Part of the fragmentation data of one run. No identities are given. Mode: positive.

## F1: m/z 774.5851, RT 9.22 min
130.099: 8
163.148: 12
183.901: 7
184.073: 100
185.072: 18
264.259: 8
291.200: 10
299.055: 7
305.205: 7
340.302: 11
523.477: 14
577.526: 9
588.494: 7
630.519: 9
630.586: 8
631.567: 13
675.621: 13
693.989: 12

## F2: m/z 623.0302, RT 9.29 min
208.971: 23
250.254: 20
252.267: 30
264.267: 100
283.281: 21
287.946: 18
289.940: 20
292.925: 18
386.438: 20
393.959: 30
396.950: 30
475.990: 20
477.341: 18
477.988: 31
480.386: 22
507.402: 18
540.001: 73
623.027: 59

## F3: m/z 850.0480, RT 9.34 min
125.065: 17
140.067: 17
148.066: 19
178.999: 19
184.072: 53
185.078: 22
226.950: 16
351.245: 16
369.363: 16
481.302: 16
522.277: 17
591.523: 17
735.537: 17
804.915: 16
808.001: 100
809.007: 24
809.988: 15
835.526: 18

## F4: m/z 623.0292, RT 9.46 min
166.004: 16
264.268: 100
265.271: 18
268.998: 16
282.276: 36
283.275: 25
289.964: 13
310.303: 13
385.251: 14
415.973: 15
455.987: 23
456.019: 15
477.983: 21
540.003: 82
558.017: 28
564.237: 14
621.360: 13
623.034: 69

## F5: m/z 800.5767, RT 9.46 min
73.947: 6
93.067: 6
102.094: 7
108.126: 6
184.073: 100
186.079: 7
378.763: 6
385.173: 6
458.138: 7
467.039: 6
526.228: 6
559.217: 6
575.488: 6
661.595: 9
678.733: 6
742.697: 6
798.785: 6
800.568: 8

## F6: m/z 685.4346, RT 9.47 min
163.148: 9
177.158: 9
178.114: 9
184.069: 19
192.028: 10
221.138: 12
297.277: 10
301.180: 9
319.198: 12
341.046: 12
367.330: 10
444.318: 9
447.310: 10
497.264: 10
498.283: 9
664.439: 9
668.668: 9
685.432: 100

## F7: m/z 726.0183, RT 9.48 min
111.112: 14
117.088: 18
145.087: 13
175.129: 22
184.072: 27
186.078: 19
186.125: 15
258.158: 13
331.220: 14
589.535: 15
627.538: 23
663.450: 15
666.457: 14
669.436: 13
685.432: 100
686.434: 37
687.448: 30
722.588: 14

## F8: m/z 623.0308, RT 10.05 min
264.269: 100
265.269: 26
269.305: 9
282.284: 13
309.957: 9
340.353: 14
413.968: 13
455.980: 19
456.990: 9
477.989: 20
540.008: 15
558.022: 13
559.019: 11
619.449: 11
619.553: 10
620.371: 9
621.424: 9
623.032: 38

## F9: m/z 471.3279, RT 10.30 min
133.100: 13
136.008: 12
137.006: 12
163.146: 12
178.194: 9
207.102: 11
208.171: 11
224.167: 15
304.782: 12
362.231: 8
368.275: 11
406.328: 7
423.360: 8
424.363: 8
426.807: 8
469.203: 10
469.373: 12
471.329: 100

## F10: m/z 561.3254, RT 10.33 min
49.927: 9
124.080: 8
143.070: 8
281.293: 17
282.280: 100
283.279: 7
284.271: 7
285.227: 7
299.304: 18
309.324: 24
310.311: 61
327.337: 10
423.226: 8
515.324: 10
530.629: 9
559.382: 33
559.526: 19
561.325: 17

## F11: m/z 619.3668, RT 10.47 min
95.082: 19
249.001: 18
264.267: 45
269.941: 26
282.280: 26
309.341: 19
327.275: 20
362.308: 23
380.317: 28
393.969: 26
405.227: 17
477.038: 17
540.004: 50
558.026: 39
559.526: 25
573.358: 17
616.576: 42
619.368: 100

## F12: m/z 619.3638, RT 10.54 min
88.079: 25
249.111: 26
250.244: 25
252.280: 25
264.270: 78
265.266: 48
362.296: 55
372.035: 32
415.994: 32
455.991: 31
458.491: 25
475.998: 29
540.009: 69
559.514: 39
573.351: 62
617.396: 26
617.586: 49
619.363: 100

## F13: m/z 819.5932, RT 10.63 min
99.082: 11
115.077: 13
172.106: 16
184.074: 23
185.076: 12
211.066: 12
239.233: 12
313.104: 13
369.195: 13
444.297: 14
462.959: 14
617.594: 14
725.640: 14
760.600: 11
761.533: 12
797.640: 12
817.574: 17
819.594: 100

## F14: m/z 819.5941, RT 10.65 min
104.116: 13
117.093: 12
125.001: 13
164.015: 12
184.074: 42
222.990: 11
264.266: 18
265.265: 11
279.190: 11
303.987: 14
436.214: 13
635.618: 12
671.467: 11
763.492: 19
815.652: 11
817.577: 19
817.671: 12
819.593: 100

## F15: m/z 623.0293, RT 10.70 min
87.041: 36
95.084: 61
168.004: 37
179.861: 37
264.270: 65
266.276: 45
325.217: 41
342.335: 39
393.911: 34
393.966: 42
415.972: 34
475.996: 35
477.982: 43
496.004: 38
539.729: 38
540.004: 100
558.018: 57
620.370: 42

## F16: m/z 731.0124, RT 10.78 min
89.061: 11
99.078: 11
109.108: 12
157.121: 25
175.129: 11
177.120: 12
184.074: 100
195.003: 21
206.135: 12
215.165: 21
264.183: 15
265.262: 11
589.512: 20
591.530: 16
617.513: 15
728.470: 11
728.567: 13
728.959: 11

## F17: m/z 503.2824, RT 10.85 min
93.070: 18
106.073: 15
145.104: 21
147.120: 16
149.031: 15
246.071: 18
264.234: 17
280.191: 19
298.282: 18
331.224: 21
357.268: 19
383.121: 15
457.273: 34
458.275: 21
475.281: 18
499.389: 16
501.327: 15
503.286: 100

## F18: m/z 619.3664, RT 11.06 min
132.985: 17
183.075: 20
232.981: 15
247.936: 17
252.271: 15
264.271: 43
427.995: 15
455.983: 22
459.194: 16
475.986: 15
490.278: 16
528.374: 18
540.010: 29
558.022: 18
574.353: 22
616.531: 17
616.580: 22
619.360: 100

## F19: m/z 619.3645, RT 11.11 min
109.102: 20
177.094: 23
248.919: 20
263.255: 18
264.081: 23
264.267: 100
285.946: 24
303.894: 18
351.965: 21
361.241: 24
446.806: 20
457.992: 23
540.011: 30
573.368: 38
576.581: 19
604.647: 19
617.601: 20
619.365: 92

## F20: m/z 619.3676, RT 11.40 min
79.063: 30
127.162: 29
156.086: 29
165.135: 29
233.212: 33
236.237: 27
262.252: 44
264.269: 49
265.310: 31
266.938: 27
282.278: 54
331.961: 27
349.961: 28
478.013: 33
540.011: 33
558.004: 35
602.581: 28
619.365: 100

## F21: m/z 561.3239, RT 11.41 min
80.952: 11
81.068: 11
89.061: 11
142.024: 11
206.205: 14
226.943: 12
247.838: 14
262.263: 11
264.268: 30
281.290: 17
282.279: 14
310.309: 25
513.375: 12
515.313: 22
553.336: 11
559.383: 100
559.517: 90
561.326: 77

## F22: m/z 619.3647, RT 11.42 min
145.087: 22
151.017: 22
159.116: 23
223.046: 25
250.257: 23
262.249: 23
264.266: 100
311.945: 25
362.303: 26
413.978: 21
477.982: 44
534.675: 22
540.003: 27
559.034: 24
577.355: 22
617.067: 24
617.621: 20
619.366: 76

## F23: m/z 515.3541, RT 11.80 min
106.965: 14
164.086: 11
224.241: 11
255.222: 13
256.264: 10
261.789: 11
264.269: 10
268.275: 18
274.266: 10
299.106: 13
314.816: 11
336.800: 13
381.826: 10
427.814: 11
435.023: 11
469.325: 13
470.417: 12
515.357: 100

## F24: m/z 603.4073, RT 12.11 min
89.058: 17
99.121: 13
191.027: 11
196.865: 12
211.115: 13
227.120: 11
264.276: 15
279.236: 15
284.215: 14
295.214: 13
327.221: 15
360.293: 12
419.704: 15
469.052: 12
570.013: 14
601.392: 13
601.452: 13
603.405: 100

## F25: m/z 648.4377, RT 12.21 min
117.089: 18
198.867: 11
203.131: 11
213.185: 11
237.224: 11
247.819: 11
264.268: 100
280.270: 11
282.279: 35
313.189: 11
418.996: 11
629.614: 13
630.644: 11
632.629: 26
645.547: 15
645.590: 11
646.573: 13
646.630: 19

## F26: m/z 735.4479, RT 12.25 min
95.086: 12
164.008: 12
172.112: 12
173.115: 12
184.073: 100
184.104: 11
195.103: 13
218.060: 12
226.958: 11
239.234: 11
261.179: 11
306.252: 11
311.008: 12
575.513: 12
597.484: 13
619.527: 50
733.567: 14
735.453: 20

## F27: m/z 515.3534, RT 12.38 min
163.146: 10
256.262: 31
257.278: 12
283.265: 25
311.043: 11
318.792: 14
321.307: 12
336.800: 12
358.145: 10
381.228: 12
381.296: 12
433.002: 10
469.317: 12
512.509: 18
513.376: 11
513.413: 22
513.518: 12
515.356: 100

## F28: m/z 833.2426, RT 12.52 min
149.045: 15
167.055: 9
184.074: 18
221.083: 13
222.082: 15
239.095: 24
241.090: 11
281.050: 14
299.061: 41
300.060: 14
355.068: 100
356.069: 43
357.072: 29
375.086: 10
415.034: 10
429.089: 19
430.089: 10
578.117: 10

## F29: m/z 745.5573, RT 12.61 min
86.094: 13
117.093: 13
165.091: 11
184.070: 13
203.127: 15
226.868: 16
241.068: 20
259.078: 12
360.205: 13
601.518: 14
603.542: 26
605.375: 17
605.543: 18
606.546: 13
629.553: 12
633.437: 21
635.439: 18
745.557: 100

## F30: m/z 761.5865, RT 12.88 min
101.068: 28
109.095: 8
147.115: 8
149.055: 9
156.962: 8
181.047: 9
184.073: 100
185.079: 28
186.083: 8
279.197: 8
325.215: 8
389.257: 9
441.260: 8
480.238: 8
579.542: 10
666.516: 9
702.397: 7
759.580: 9

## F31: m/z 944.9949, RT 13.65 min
185.127: 46
374.384: 42
440.796: 28
499.343: 43
512.541: 34
514.677: 27
549.782: 31
587.100: 41
613.309: 51
701.037: 27
703.539: 35
736.684: 40
762.711: 30
777.722: 30
786.478: 27
800.848: 37
851.702: 34
944.987: 100

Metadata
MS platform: maXis
Preparation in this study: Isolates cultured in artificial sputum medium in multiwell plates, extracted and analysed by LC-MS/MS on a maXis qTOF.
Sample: run type: pooled QC
Title: CF Strains ASM Media
Keywords: Cystic Fibrosis, isolates, pathogen
